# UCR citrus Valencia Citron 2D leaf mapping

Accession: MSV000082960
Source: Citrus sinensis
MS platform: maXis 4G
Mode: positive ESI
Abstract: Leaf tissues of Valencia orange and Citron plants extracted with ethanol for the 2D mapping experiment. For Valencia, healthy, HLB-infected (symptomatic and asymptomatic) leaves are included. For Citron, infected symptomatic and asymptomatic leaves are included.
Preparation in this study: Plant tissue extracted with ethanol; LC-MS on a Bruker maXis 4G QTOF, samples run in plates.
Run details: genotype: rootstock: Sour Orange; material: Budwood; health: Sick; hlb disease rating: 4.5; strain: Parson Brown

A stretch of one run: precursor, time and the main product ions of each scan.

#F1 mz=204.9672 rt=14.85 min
84.959, 187
90.946, 156
124.973, 144
126.048, 144
128.140, 125
128.949, 225
134.983, 219
135.944, 131
135.975, 162
136.072, 206
146.967, 131
149.007, 137
155.048, 156
157.958, 137
158.013, 206
160.020, 737
163.969, 100
169.021, 131
169.946, 131
172.029, 356
180.969, 169
181.032, 219
181.950, 131
185.060, 531
186.954, 593
187.955, 144
190.064, 244
192.039, 999
201.072, 256
201.864, 112
201.960, 219
204.967, 256

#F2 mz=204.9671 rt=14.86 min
115.056, 75
128.958, 89
138.936, 86
149.981, 89
155.976, 161
156.038, 89
158.009, 110
159.021, 113
160.014, 161
162.957, 83
162.972, 66
168.923, 81
169.024, 81
169.048, 95
169.974, 69
172.023, 152
175.920, 104
176.021, 63
176.145, 63
178.996, 66
180.946, 95
181.952, 107
183.032, 75
185.035, 66
185.066, 69
186.952, 176
190.056, 86
191.055, 224
192.041, 999
200.948, 98
200.967, 86
201.069, 89
201.932, 75
204.969, 608

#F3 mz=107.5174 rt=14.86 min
85.992, 220
86.005, 472
95.011, 999
96.009, 417
97.029, 197

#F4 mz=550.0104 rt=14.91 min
115.959, 98
133.970, 277
151.981, 41
166.944, 74
247.935, 44
292.333, 49
380.202, 46
431.950, 53
433.955, 63
441.714, 44
448.711, 42
455.750, 42
463.799, 42
469.310, 44
469.742, 41
470.763, 41
470.980, 60
471.496, 49
480.743, 45
487.780, 44
489.698, 72
490.057, 48
494.742, 52
497.841, 72
501.434, 52
505.102, 42
517.754, 42
524.039, 46
526.003, 89
526.495, 78
526.995, 999
527.498, 261
527.986, 56
537.005, 79
538.500, 146
539.999, 74

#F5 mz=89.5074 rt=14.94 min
77.998, 62
86.007, 41
87.004, 999

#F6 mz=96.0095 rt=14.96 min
74.938, 50
83.038, 72
86.006, 47
87.004, 999
88.953, 33
90.943, 27
94.068, 39
96.009, 997

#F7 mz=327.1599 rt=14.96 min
81.071, 47
84.100, 97
84.955, 52
128.874, 52
155.083, 67
171.975, 45
174.989, 45
183.078, 101
199.041, 56
208.883, 47
211.076, 45
212.912, 47
214.061, 45
214.886, 45
215.899, 56
225.088, 52
227.073, 94
227.127, 85
239.031, 47
239.074, 92
241.048, 195
242.048, 45
249.994, 63
255.067, 130
263.904, 58
264.877, 49
269.115, 47
271.094, 215
274.912, 58
280.814, 58
281.919, 175
282.873, 110
285.117, 146
288.107, 70
306.992, 47
327.163, 999

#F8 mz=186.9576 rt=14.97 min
74.937, 80
84.952, 69
90.047, 87
90.947, 251
97.967, 135
100.931, 113
105.934, 354
108.955, 73
113.965, 87
116.977, 150
117.936, 98
117.956, 106
117.977, 80
118.944, 335
118.963, 84
125.963, 69
127.977, 69
128.951, 255
134.950, 69
135.946, 281
136.955, 343
142.967, 124
143.974, 95
145.930, 98
146.964, 106
153.955, 146
156.975, 117
161.976, 124
162.006, 69
163.940, 645
174.985, 80
179.957, 190
179.982, 77
181.951, 999
184.786, 95
184.978, 295

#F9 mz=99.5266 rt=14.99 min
78.000, 69
86.006, 81
87.004, 999
88.006, 45
90.014, 22
90.948, 118
95.009, 53
95.981, 26
96.010, 607
97.012, 42
97.952, 28
98.008, 39

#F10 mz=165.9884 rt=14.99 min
84.959, 999
95.004, 140
102.970, 182
115.960, 106
118.941, 110
135.947, 76
142.979, 80
143.996, 85
144.059, 106
156.975, 131
159.973, 85
163.940, 89

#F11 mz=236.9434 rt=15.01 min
155.972, 69
160.911, 107
167.918, 73
168.922, 244
169.933, 999
170.921, 90
170.937, 99
174.900, 90
178.923, 369
183.914, 219
185.878, 103
185.943, 90
186.936, 429
187.933, 81
193.111, 51
194.957, 90
198.025, 86
201.917, 94
203.938, 489
204.944, 184
211.932, 69
213.921, 965
214.923, 189
218.921, 171
219.936, 69
231.930, 227
232.937, 107
234.953, 210

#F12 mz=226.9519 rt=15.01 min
74.955, 135
91.054, 476
95.957, 131
97.972, 140
101.038, 140
106.020, 188
113.966, 135
114.971, 292
115.053, 161
117.979, 188
118.941, 157
126.974, 126
128.952, 236
131.048, 270
136.950, 126
141.079, 135
142.965, 262
145.928, 358
146.962, 319
147.040, 170
156.974, 192
157.057, 131
157.984, 157
159.970, 209
160.973, 253
163.938, 890
174.984, 249
175.048, 161
176.047, 135
177.981, 140
181.952, 999
185.876, 126
185.969, 131
186.954, 680
202.972, 209
204.969, 641

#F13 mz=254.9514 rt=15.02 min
105.050, 87
126.056, 142
127.967, 94
143.015, 90
149.063, 104
151.920, 94
152.058, 87
153.958, 62
159.045, 101
160.904, 83
168.928, 121
169.935, 222
186.941, 90
187.079, 66
195.912, 101
201.016, 62
201.059, 66
203.941, 118
204.950, 257
212.938, 111
213.925, 999
214.928, 69
215.904, 76
220.880, 132
229.060, 194
231.934, 357
233.908, 52
233.928, 108
234.885, 66
234.947, 83
236.939, 62
237.939, 62
249.903, 97
251.918, 69
252.936, 101
254.949, 97
